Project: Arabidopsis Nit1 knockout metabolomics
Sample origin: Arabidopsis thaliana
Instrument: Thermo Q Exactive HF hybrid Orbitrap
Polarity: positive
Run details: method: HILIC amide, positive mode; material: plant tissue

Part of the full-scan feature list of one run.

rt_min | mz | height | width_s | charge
4.38 | 359.101 | 1.1e6 | 6 | -
4.38 | 767.274 | 9.8e5 | 4 | 1
4.38 | 756.555 | 9.5e5 | 4 | -
4.38 | 111.055 | 8.6e5 | 41 | -
4.38 | 543.315 | 7.7e5 | 9 | -
4.42 | 273.095 | 1.3e6 | 7 | -
4.43 | 219.102 | 1.8e6 | 5 | 1
4.43 | 84.045 | 1.3e6 | 15 | -
4.43 | 540.245 | 4.7e6 | 5 | 1
4.43 | 561.174 | 1.5e6 | 5 | 1
4.44 | 88.076 | 3.6e6 | 5 | -
4.46 | 291.236 | 4.1e6 | 7 | 1
4.46 | 137.059 | 1.0e6 | 7 | -
4.47 | 257.113 | 9.0e5 | 7 | 1
4.47 | 111.055 | 8.4e5 | 2 | -
4.47 | 126.055 | 8.3e5 | 2 | -
4.49 | 74.097 | 2.4e6 | 2 | 1
4.49 | 286.129 | 1.5e6 | 9 | 1
4.50 | 126.055 | 1.5e6 | 4 | 1
4.51 | 144.066 | 3.4e6 | 3 | 1
4.51 | 200.032 | 1.1e6 | 4 | -
4.52 | 61.040 | 1.4e6 | 26 | -
4.53 | 88.076 | 3.6e6 | 3 | -
4.53 | 559.159 | 8.3e5 | 4 | 1
4.53 | 538.229 | 1.7e6 | 6 | 1
4.54 | 130.159 | 3.4e6 | 35 | -
4.55 | 111.055 | 9.0e5 | 22 | -
4.56 | 61.040 | 1.4e6 | 21 | -
4.57 | 166.073 | 2.0e6 | 6 | 1
4.58 | 88.076 | 3.5e6 | 4 | -
4.60 | 317.064 | 5.5e6 | 7 | 1
4.60 | 296.134 | 3.5e6 | 7 | 1
4.60 | 150.078 | 1.2e6 | 7 | 1
4.60 | 301.069 | 1.1e6 | 8 | 1
4.60 | 279.108 | 9.0e5 | 8 | 1
4.62 | 60.081 | 1.9e6 | 3 | -
4.63 | 319.079 | 5.9e6 | 4 | 1
4.63 | 379.096 | 3.6e6 | 4 | 1
4.63 | 301.090 | 1.3e6 | 8 | -
4.63 | 399.153 | 1.3e6 | 5 | -
4.63 | 315.048 | 1.2e6 | 5 | 1
4.63 | 561.174 | 1.2e6 | 5 | 1
4.63 | 87.081 | 9.4e5 | 8 | -
4.63 | 389.158 | 8.6e5 | 5 | 1
4.64 | 130.050 | 3.8e6 | 5 | -
4.64 | 267.144 | 3.6e6 | 8 | 1
4.64 | 60.081 | 2.1e6 | 4 | 1
4.64 | 162.055 | 1.7e6 | 6 | -
4.65 | 275.053 | 6.7e6 | 4 | 1
4.65 | 144.982 | 4.9e6 | 12 | -
4.65 | 259.079 | 4.0e6 | 4 | 1
4.65 | 230.991 | 3.7e6 | 3 | -
4.65 | 284.171 | 3.3e6 | 8 | -
4.65 | 425.121 | 3.0e6 | 4 | 1
4.65 | 233.059 | 2.9e6 | 4 | 1
4.65 | 156.113 | 2.3e6 | 44 | -
4.65 | 146.981 | 2.2e6 | 6 | -
4.65 | 303.106 | 2.1e6 | 3 | -
4.65 | 147.077 | 2.0e6 | 5 | -
4.65 | 148.061 | 1.8e6 | 5 | 1
4.65 | 230.139 | 1.4e6 | 17 | 1
4.65 | 217.069 | 1.3e6 | 3 | -
4.65 | 409.148 | 1.3e6 | 4 | 1
4.65 | 559.288 | 9.6e5 | 4 | 1
4.65 | 543.315 | 9.0e5 | 4 | 1
4.65 | 197.081 | 8.5e5 | 5 | -
4.66 | 210.061 | 3.4e6 | 3 | 1
4.66 | 180.087 | 8.3e5 | 5 | -
4.67 | 118.065 | 2.0e6 | 11 | 1
4.67 | 298.150 | 6.1e6 | 5 | 1
4.67 | 99.044 | 3.0e6 | 2 | 1
4.67 | 145.050 | 1.5e6 | 8 | -
4.67 | 85.029 | 1.0e6 | 6 | -
4.67 | 299.053 | 9.9e5 | 4 | -
4.68 | 404.192 | 2.8e6 | 4 | 1
4.68 | 237.097 | 1.6e6 | 8 | 1
4.68 | 503.322 | 1.4e6 | 4 | 1
4.68 | 118.123 | 1.3e6 | 4 | -
4.68 | 163.060 | 7.8e5 | 8 | -
4.69 | 219.102 | 1.5e6 | 7 | 1
4.72 | 146.064 | 4.5e6 | 25 | -
4.72 | 540.245 | 3.2e6 | 7 | 1
4.72 | 116.079 | 1.3e6 | 4 | -
4.72 | 186.149 | 1.2e6 | 6 | 1
4.72 | 114.066 | 1.0e6 | 5 | -
4.72 | 465.264 | 9.5e5 | 4 | -
4.72 | 167.093 | 8.5e5 | 8 | -
4.72 | 304.206 | 8.1e5 | 6 | -
4.72 | 118.082 | 5.5e6 | 5 | -
4.72 | 348.202 | 2.3e6 | 8 | 1
4.72 | 377.175 | 1.9e6 | 4 | -
4.72 | 464.280 | 1.2e6 | 3 | -
4.72 | 353.175 | 9.5e5 | 4 | -
4.72 | 487.212 | 8.3e5 | 3 | 1
4.73 | 117.081 | 4.4e6 | 3 | -
4.73 | 117.090 | 3.4e6 | 4 | 1
4.73 | 117.107 | 1.0e6 | 3 | -
4.74 | 138.128 | 4.4e6 | 5 | 1
4.74 | 218.103 | 3.7e6 | 5 | 1
4.74 | 478.124 | 3.5e6 | 5 | 1
